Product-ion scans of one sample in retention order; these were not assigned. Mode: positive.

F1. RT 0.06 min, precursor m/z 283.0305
52.0448  26% | 60.0861  29% | 91.0577  60% | 129.1731  34% | 159.1168  35% | 183.8757  38% | 209.0808  37% | 237.1655  35% | 251.2111  34% | 264.0158  35% | 267.0213  52% | 268.9986  100%

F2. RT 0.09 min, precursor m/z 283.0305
57.9994  26% | 111.9195  30% | 114.9846  33% | 120.0890  32% | 120.1473  29% | 160.8064  34% | 160.8195  34% | 185.1561  37% | 190.1283  33% | 242.0027  37% | 268.9983  100%

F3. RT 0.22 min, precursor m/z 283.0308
51.8984  32% | 51.9005  30% | 57.9883  38% | 62.0353  27% | 74.0090  33% | 99.0644  34% | 125.9878  28% | 223.1319  34% | 237.0928  34% | 256.7516  33% | 267.0196  53% | 268.9984  100%

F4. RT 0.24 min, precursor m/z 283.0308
66.0376  26% | 70.9883  24% | 74.9878  23% | 85.0152  30% | 91.0577  32% | 112.9278  24% | 116.9942  25% | 146.8280  24% | 158.8283  29% | 163.0746  26% | 225.9565  26% | 228.8587  27% | 252.9311  27% | 268.9977  100%

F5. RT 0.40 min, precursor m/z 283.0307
91.0573  35% | 102.0673  24% | 177.1652  21% | 178.1359  19% | 223.1123  23% | 268.9975  100%

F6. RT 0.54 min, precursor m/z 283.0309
63.9143  20% | 73.9030  21% | 75.0330  21% | 115.1384  24% | 121.1020  25% | 124.0270  23% | 162.8408  27% | 177.2047  23% | 188.9926  24% | 211.9581  21% | 268.9987  100%

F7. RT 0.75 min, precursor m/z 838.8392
90.9764  12% | 158.9641  31% | 226.9514  100%

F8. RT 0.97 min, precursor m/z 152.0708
83.0488  1% | 92.0493  1% | 110.0600  5% | 124.0214  1% | 124.0757  2% | 134.0597  1% | 152.0718  100%

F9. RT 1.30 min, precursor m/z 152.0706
110.0600  4% | 124.0218  1% | 124.0758  2% | 134.0600  1% | 152.0716  100%

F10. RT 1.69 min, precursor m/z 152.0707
96.0446  1% | 110.0599  5% | 124.0218  1% | 124.0759  1% | 134.0605  1% | 152.0716  100%

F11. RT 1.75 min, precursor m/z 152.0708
110.0600  4% | 124.0213  1% | 124.0759  2% | 134.0598  1% | 152.0716  100%

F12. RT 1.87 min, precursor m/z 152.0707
92.0500  1% | 110.0599  4% | 124.0225  1% | 124.0755  2% | 134.0606  1% | 152.0716  100%

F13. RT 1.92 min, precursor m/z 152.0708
92.0493  1% | 110.0600  4% | 124.0217  1% | 124.0763  1% | 134.0601  1% | 152.0716  100%

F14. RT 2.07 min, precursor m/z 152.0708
110.0601  4% | 124.0222  1% | 124.0759  2% | 134.0605  1% | 152.0717  100%

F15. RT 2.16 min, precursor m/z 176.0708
130.0288  31% | 133.0285  6% | 148.0395  70% | 148.0751  4% | 176.0726  100%

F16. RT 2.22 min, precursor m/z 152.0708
92.0494  1% | 110.0598  3% | 124.0218  1% | 124.0755  1% | 134.0601  1% | 152.0716  100%

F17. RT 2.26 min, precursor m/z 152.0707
110.0601  4% | 124.0220  1% | 124.0756  1% | 134.0606  1% | 152.0717  100%

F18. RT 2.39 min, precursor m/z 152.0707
110.0601  3% | 124.0216  1% | 124.0760  2% | 134.0602  1% | 152.0716  100%

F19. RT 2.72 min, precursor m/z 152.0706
110.0599  3% | 152.0710  100%

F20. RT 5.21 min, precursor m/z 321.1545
59.0492  15% | 172.0876  15% | 182.0821  36% | 191.0826  23% | 201.0915  25% | 233.0956  14% | 247.1102  27% | 257.0961  26% | 260.0934  20% | 261.0912  52% | 261.1266  73% | 275.1037  41% | 275.1405  58% | 276.0881  20% | 276.1264  34% | 289.0847  18% | 289.1203  49% | 289.1546  67% | 293.1581  15% | 303.1020  41% | 303.1368  100% | 303.1706  17% | 304.1228  22%

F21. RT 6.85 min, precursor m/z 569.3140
122.0712  100%

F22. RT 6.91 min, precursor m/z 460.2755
66.0865  5% | 90.9689  5% | 97.1175  5% | 106.9016  5% | 116.9184  6% | 117.0554  13% | 159.1432  6% | 285.2173  6% | 331.0847  6% | 340.8839  5% | 350.9319  6% | 382.0915  6% | 397.1521  6% | 408.3061  6% | 460.2781  100%

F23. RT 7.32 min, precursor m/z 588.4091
187.1111  100%

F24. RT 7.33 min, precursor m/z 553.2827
122.0717  100%

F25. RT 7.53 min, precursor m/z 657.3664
122.0706  100%

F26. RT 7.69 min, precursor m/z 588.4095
122.0711  100%

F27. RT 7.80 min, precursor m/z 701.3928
122.0716  100%

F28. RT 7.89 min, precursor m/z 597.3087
122.0716  100%

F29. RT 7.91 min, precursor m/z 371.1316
157.0474  20% | 157.0836  13% | 227.0528  8% | 255.0480  100% | 255.0840  90% | 371.1348  53%

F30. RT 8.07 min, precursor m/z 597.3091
122.0710  100%

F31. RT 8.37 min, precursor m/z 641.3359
122.0713  100%

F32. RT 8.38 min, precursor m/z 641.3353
122.0717  100%

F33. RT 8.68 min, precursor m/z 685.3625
122.0712  100%

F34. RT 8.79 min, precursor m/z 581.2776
122.0714  100%

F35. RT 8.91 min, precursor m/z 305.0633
140.0161  8% | 157.1020  11% | 159.1166  10% | 161.0965  10% | 163.0754  9% | 171.1172  13% | 185.0965  11% | 199.1117  15% | 203.1063  16% | 213.1268  11% | 217.0860  9% | 217.1223  13% | 221.1177  12% | 227.1064  15% | 227.1433  11% | 231.1015  14% | 231.1388  15% | 241.1222  13% | 245.0938  8% | 245.1153  26% | 245.1513  13% | 255.0770  9% | 257.0597  21% | 259.1326  18% | 269.1541  8% | 287.1282  13% | 287.1650  20% | 305.0652  100%

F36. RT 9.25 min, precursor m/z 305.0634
119.0855  3% | 157.1021  4% | 159.1169  4% | 161.0962  4% | 173.0959  3% | 175.1116  4% | 185.0969  3% | 187.1121  3% | 189.0915  4% | 199.1123  6% | 203.1059  5% | 213.0919  3% | 213.1278  4% | 217.0863  4% | 217.1229  5% | 221.1176  4% | 227.1059  5% | 231.0993  4% | 241.1228  4% | 245.1145  7% | 245.1532  5% | 259.0968  3% | 259.1313  7% | 259.1705  3% | 273.0899  6% | 287.1317  5% | 287.1646  4% | 305.0654  100%

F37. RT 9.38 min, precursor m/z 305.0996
137.0595  6% | 157.1014  5% | 159.0807  5% | 185.0962  6% | 187.1116  7% | 189.0904  5% | 199.1116  5% | 201.1281  4% | 203.1058  6% | 213.0917  4% | 213.1270  7% | 217.1226  6% | 221.1170  10% | 227.1064  7% | 227.1436  6% | 231.0989  6% | 231.1367  5% | 241.1219  6% | 245.1150  12% | 245.1522  7% | 247.1328  9% | 259.1324  10% | 259.1686  7% | 273.0881  9% | 273.1262  5% | 287.1335  5% | 287.1667  9% | 305.1022  100%

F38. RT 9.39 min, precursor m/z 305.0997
135.0809  4% | 137.0596  6% | 145.1016  4% | 157.1002  5% | 159.1175  5% | 171.1160  5% | 185.0960  6% | 187.1118  5% | 189.0909  5% | 199.1122  6% | 203.1068  9% | 213.1277  5% | 217.1227  6% | 221.1152  5% | 227.1073  7% | 227.1442  5% | 231.0996  6% | 231.1378  5% | 241.1216  5% | 245.1154  12% | 245.1519  8% | 247.1324  9% | 259.1315  9% | 259.1687  5% | 273.0887  13% | 287.1268  7% | 287.1623  7% | 305.1021  100%

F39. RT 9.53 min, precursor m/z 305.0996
137.0598  8% | 145.1004  5% | 159.1173  5% | 173.0963  5% | 185.0959  8% | 185.1331  5% | 187.1114  5% | 189.0909  6% | 199.1116  7% | 203.1057  8% | 213.0910  5% | 213.1275  6% | 215.0702  5% | 217.1230  7% | 227.1074  8% | 227.1436  6% | 231.1002  6% | 231.1363  6% | 241.1236  6% | 245.0821  5% | 245.1153  14% | 245.1519  7% | 247.1329  11% | 259.1313  9% | 259.1708  5% | 287.1260  6% | 287.1634  9% | 305.1019  100%

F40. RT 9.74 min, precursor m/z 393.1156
149.0225  4% | 193.0496  13% | 227.1063  4% | 231.0998  3% | 241.1217  4% | 245.0913  5% | 255.1013  3% | 255.1371  3% | 259.1322  5% | 277.1456  13% | 278.1501  6% | 287.1290  3% | 301.1447  3% | 309.1375  4% | 315.1600  3% | 319.1948  5% | 324.2278  5% | 347.1523  4% | 393.1187  100%

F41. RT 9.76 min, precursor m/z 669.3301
122.0708  100%

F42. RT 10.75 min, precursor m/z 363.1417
119.0853  3% | 135.0798  3% | 149.0955  3% | 151.0746  3% | 159.0800  3% | 161.0954  3% | 173.0953  3% | 187.1112  3% | 201.0903  3% | 213.1269  3% | 225.1269  3% | 229.1221  4% | 239.1428  3% | 243.1004  4% | 253.1216  3% | 257.1173  3% | 257.1552  4% | 267.1371  3% | 271.1334  5% | 271.1710  4% | 285.1118  4% | 285.1479  5% | 299.1642  4% | 303.1604  6% | 305.0643  3% | 317.1759  3% | 345.1711  5% | 363.1439  100%

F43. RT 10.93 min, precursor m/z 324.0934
118.0681  1% | 149.0234  12% | 150.0268  4% | 163.0392  1% | 189.0545  3% | 190.0582  1% | 193.0493  1% | 207.0653  4% | 208.0690  1% | 266.0153  3% | 268.9787  2% | 282.0466  13% | 283.0305  4% | 284.0258  23% | 285.0103  3% | 285.0446  2% | 286.9893  1% | 292.0308  5% | 302.0369  1% | 303.0205  2% | 308.0622  19% | 324.0935  100%

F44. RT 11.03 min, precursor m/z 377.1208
73.0648  5% | 109.0651  6% | 121.0651  5% | 123.0805  5% | 131.0855  5% | 135.0807  6% | 149.0969  5% | 165.0900  5% | 187.1125  5% | 189.0908  6% | 215.1072  6% | 229.1222  6% | 243.1024  6% | 253.1233  7% | 257.1177  6% | 257.1544  5% | 271.1337  6% | 281.1561  5% | 285.1495  7% | 299.1299  8% | 299.1651  5% | 303.1614  6% | 305.1008  8% | 313.1827  5% | 319.1156  9% | 331.1571  5% | 359.1905  8% | 377.1251  100%

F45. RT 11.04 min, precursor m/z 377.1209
73.0644  7% | 135.0799  5% | 149.0224  5% | 187.1113  6% | 201.0905  5% | 211.1114  6% | 215.1069  5% | 229.1213  7% | 243.1371  6% | 257.1170  8% | 271.1321  7% | 271.1692  6% | 281.1547  5% | 285.1489  9% | 299.1277  6% | 299.1644  7% | 303.1596  8% | 305.0994  6% | 313.1437  5% | 317.1422  6% | 319.1154  10% | 331.1565  5% | 359.1505  5% | 359.1896  5% | 377.1232  100%

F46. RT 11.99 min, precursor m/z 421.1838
69.0697  6% | 143.0340  4% | 149.0235  37% | 193.0497  100% | 194.0531  7% | 217.0861  6% | 261.1124  5% | 305.0998  16% | 380.1086  7% | 421.1877  59%

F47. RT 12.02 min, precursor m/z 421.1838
69.0697  7% | 143.0340  5% | 149.0235  42% | 193.0497  100% | 194.0528  7% | 217.0861  7% | 261.1123  4% | 305.0650  5% | 305.1008  15% | 380.1085  5% | 421.1896  50%

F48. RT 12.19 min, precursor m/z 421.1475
69.0698  3% | 99.0078  3% | 149.0235  69% | 150.0273  4% | 161.0955  3% | 189.0545  15% | 189.0905  3% | 193.0498  36% | 194.0537  3% | 207.0655  19% | 217.0854  8% | 247.0971  4% | 261.1130  4% | 305.0660  11% | 305.0993  54% | 306.1034  10% | 421.1512  100%

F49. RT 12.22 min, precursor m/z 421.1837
69.0697  2% | 149.0234  29% | 150.0278  2% | 157.0493  2% | 189.0547  5% | 193.0495  19% | 194.0533  2% | 207.0651  9% | 217.0859  5% | 247.0965  1% | 261.1107  2% | 279.1237  1% | 305.0655  5% | 305.0994  31% | 306.1024  5% | 323.1511  1% | 421.1894  100%

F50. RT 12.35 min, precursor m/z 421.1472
139.0729  4% | 149.0235  40% | 189.0549  6% | 193.0498  63% | 194.0535  4% | 207.0651  7% | 217.0862  12% | 237.0761  11% | 255.1574  6% | 261.1129  6% | 281.1023  14% | 305.0606  66% | 305.0967  100% | 306.0644  9% | 306.1005  15%

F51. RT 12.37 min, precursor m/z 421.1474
139.0734  4% | 149.0236  25% | 193.0498  39% | 207.0658  4% | 217.0858  7% | 237.0758  8% | 255.1576  5% | 261.1127  4% | 281.1024  11% | 305.0659  67% | 305.1021  78% | 306.0698  10% | 306.1059  13% | 421.1526  100%

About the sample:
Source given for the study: environmental samples
Instrument: Q Exactive
Preparation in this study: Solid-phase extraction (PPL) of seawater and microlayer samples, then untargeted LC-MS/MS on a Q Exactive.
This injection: setting: seaspray mesocosm; extract: solid-phase extraction (PPL); material: total organic matter
Dataset: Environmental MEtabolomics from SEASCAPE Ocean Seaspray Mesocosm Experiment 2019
